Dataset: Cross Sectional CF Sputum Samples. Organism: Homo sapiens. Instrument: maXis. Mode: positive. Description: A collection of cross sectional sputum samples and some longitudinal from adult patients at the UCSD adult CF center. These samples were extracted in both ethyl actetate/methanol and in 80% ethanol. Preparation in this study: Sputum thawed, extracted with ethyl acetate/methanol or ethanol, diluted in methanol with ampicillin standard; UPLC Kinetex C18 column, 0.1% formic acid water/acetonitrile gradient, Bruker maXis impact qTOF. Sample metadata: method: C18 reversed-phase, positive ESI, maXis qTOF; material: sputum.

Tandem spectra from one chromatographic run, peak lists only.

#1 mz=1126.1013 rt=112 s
strong (>30%): 188.048 205.077
medium (5-30%): 146.035 157.105 206.081 227.062 252.128 303.117 513.084 621.231 661.272 742.178 826.979 922.006

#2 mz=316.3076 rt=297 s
strong (>30%): 106.051 316.307
medium (5-30%): 81.032 88.038 89.039 102.052 105.001 106.070 107.060 149.027 150.034 159.068 192.939 207.115

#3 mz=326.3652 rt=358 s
strong (>30%): 186.199 326.364
medium (5-30%): 81.034 119.059 132.076 165.061 184.185 187.102 187.200 241.067 268.250 269.323 291.097
weak (<5%): 274.967

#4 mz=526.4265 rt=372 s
strong (>30%): 184.048 523.594
medium (5-30%): 85.944 88.004 104.072 133.055 233.251 339.273 339.307 341.290 523.669 524.375 524.592 524.656

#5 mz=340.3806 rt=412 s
strong (>30%): 340.380
medium (5-30%): 71.063 104.847 124.055 130.034 174.063 199.057 220.268 221.101 225.098 228.114 296.132 296.344 338.217

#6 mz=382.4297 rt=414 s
strong (>30%): 382.432
medium (5-30%): 97.070 109.067 112.074 131.127 202.161 203.086 223.089 270.309 296.323 317.333 324.322 330.261 380.324

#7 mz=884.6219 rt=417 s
strong (>30%): 184.050 448.230 884.619
medium (5-30%): 284.154 305.967 325.073 328.146 374.154 375.150 392.167 393.169 449.221 467.230 880.714

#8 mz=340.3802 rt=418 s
strong (>30%): 340.383
medium (5-30%): 99.993 107.019 120.042 128.035 202.803 214.074 216.095 241.079 262.231 296.097 296.142 297.138
weak (<5%): 322.289

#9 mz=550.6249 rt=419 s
strong (>30%): 550.623
medium (5-30%): 184.045 270.294 298.337 508.563 548.597
weak (<5%): 133.036 264.244 283.240 296.322 299.353 308.880 508.531 533.534

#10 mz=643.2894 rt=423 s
strong (>30%): 643.290
weak (<5%): 224.037 235.028 255.216 280.138 283.247 336.168 454.122 477.312 510.191 511.181 566.254 567.245 640.594

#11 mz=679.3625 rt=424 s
strong (>30%): 271.192 279.098 495.258 509.179 551.322 552.327 565.242 566.244 607.389 608.391 621.308 643.294 663.453
medium (5-30%): 496.261

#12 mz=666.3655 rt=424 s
strong (>30%): 509.181 621.306
medium (5-30%): 223.030 271.194 279.102 335.164 433.142 453.113 495.253 551.327 565.240 607.396 622.313 663.469

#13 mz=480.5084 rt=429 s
strong (>30%): 480.510
medium (5-30%): 228.211 256.248 464.525
weak (<5%): 102.057 116.074 214.232 242.267 255.276 257.251 276.258 324.265 327.316 340.343

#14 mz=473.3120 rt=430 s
strong (>30%): 249.049 305.117 361.181 362.183
medium (5-30%): 306.116 417.247 418.249
weak (<5%): 116.019 250.057 306.161 312.256 473.311

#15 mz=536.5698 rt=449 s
strong (>30%): 264.250 265.258 282.267 536.571
medium (5-30%): 84.991 184.052 193.138 252.254 255.228 281.283 283.271 284.281 285.322 490.484
